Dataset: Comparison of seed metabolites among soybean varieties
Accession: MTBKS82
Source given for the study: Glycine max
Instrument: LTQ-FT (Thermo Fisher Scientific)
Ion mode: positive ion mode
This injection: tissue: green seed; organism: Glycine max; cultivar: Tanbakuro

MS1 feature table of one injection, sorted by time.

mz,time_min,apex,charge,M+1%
540.928,29.95,8.0e2,-,-
1118.773,29.99,3.0e3,-,-
378.016,29.99,2.6e3,-,-
811.921,29.99,2.5e3,-,-
1118.855,29.99,1.1e3,-,-
714.573,29.99,1.1e3,-,-
715.522,29.99,8.7e2,-,-
693.448,29.99,7.7e2,-,-
811.465,29.99,7.7e2,-,-
376.019,30.04,2.4e3,-,-
1102.579,30.04,1.3e3,-,-
1142.658,30.04,9.3e2,-,-
405.454,30.04,8.6e2,-,-
1031.542,30.08,1.2e3,-,-
382.030,30.08,1.2e3,-,-
377.044,30.08,9.0e2,-,-
379.045,30.08,7.4e2,-,-
1073.479,30.13,3.3e3,1,73
551.352,30.13,1.9e3,-,-
1118.551,30.13,1.1e3,-,-
522.762,30.17,3.7e3,2,47
540.614,30.17,2.3e3,3,109
522.783,30.17,1.8e3,-,-
810.851,30.17,1.1e3,-,-
522.772,30.21,3.2e3,2,71
685.481,30.21,1.6e3,-,-
522.736,30.21,1.3e3,-,-
1045.743,30.21,1.1e3,-,-
188.018,30.21,9.1e2,-,-
610.234,30.21,9.0e2,-,-
379.030,30.26,9.6e2,-,-
266.232,30.30,2.2e3,-,-
470.357,30.30,1.5e3,-,-
1123.710,30.30,1.2e3,1,96
378.029,30.39,2.1e3,-,-
610.297,30.39,1.2e3,-,-
1102.536,30.43,1.0e3,-,-
625.291,30.43,8.9e2,-,-
1104.711,30.47,1.2e3,-,-
377.031,30.47,7.4e2,-,-
376.019,30.51,2.4e3,-,-
314.500,30.51,2.2e3,-,-
943.706,30.51,2.1e3,-,-
943.277,30.51,1.8e3,3,245
314.510,30.51,1.8e3,-,-
472.283,30.51,1.3e3,-,-
943.787,30.51,1.3e3,-,-
943.769,30.51,1.1e3,2,130
380.027,30.51,9.9e2,-,-
810.483,30.51,9.0e2,-,-
471.765,30.54,5.3e3,2,39
944.620,30.54,4.2e3,1,31
471.736,30.54,3.1e3,2,51
471.728,30.54,3.0e3,2,57
471.721,30.54,2.6e3,-,-
944.683,30.54,2.4e3,-,-
314.497,30.54,2.3e3,-,-
471.772,30.54,1.7e3,2,50
944.654,30.54,1.5e3,-,-
944.335,30.54,1.5e3,-,-
471.716,30.54,1.5e3,-,-
224.186,30.54,1.5e3,-,-
810.828,30.54,1.1e3,-,-
314.515,30.54,9.6e2,-,-
236.179,30.54,8.7e2,-,-
117.589,30.54,7.6e2,-,-
1120.730,30.58,4.1e3,-,-
943.357,30.58,3.0e3,3,96
472.266,30.58,2.0e3,-,-
943.251,30.58,1.8e3,-,-
378.045,30.58,1.5e3,-,-
189.015,30.58,9.7e2,-,-
943.194,30.58,8.4e2,-,-
391.287,30.62,1.8e3,-,-
471.781,30.62,1.6e3,-,-
304.641,30.62,1.5e3,-,-
1139.567,30.62,1.2e3,-,-
266.236,30.62,8.2e2,-,-
513.307,30.65,1.7e3,-,-
811.463,30.65,8.8e2,-,-
540.594,30.65,8.0e2,-,-
625.302,30.65,7.2e2,-,-
810.896,30.70,1.4e3,2,62
1119.644,30.70,1.3e3,-,-
1118.551,30.70,1.0e3,-,-
405.203,30.70,8.3e2,-,-
1131.560,30.74,4.7e3,1,76
1118.773,30.74,2.7e3,-,-
266.233,30.74,1.8e3,-,-
1013.533,30.74,1.5e3,-,-
1139.614,30.79,2.0e3,1,80
540.612,30.83,2.7e3,-,-
378.016,30.83,2.4e3,1,34
609.267,30.83,2.0e3,-,-
1146.755,30.83,1.9e3,-,-
1124.710,30.83,1.6e3,-,-
609.243,30.83,1.2e3,-,-
1045.451,30.83,7.8e2,-,-
551.853,30.87,1.7e3,-,-
610.298,30.87,1.1e3,-,-
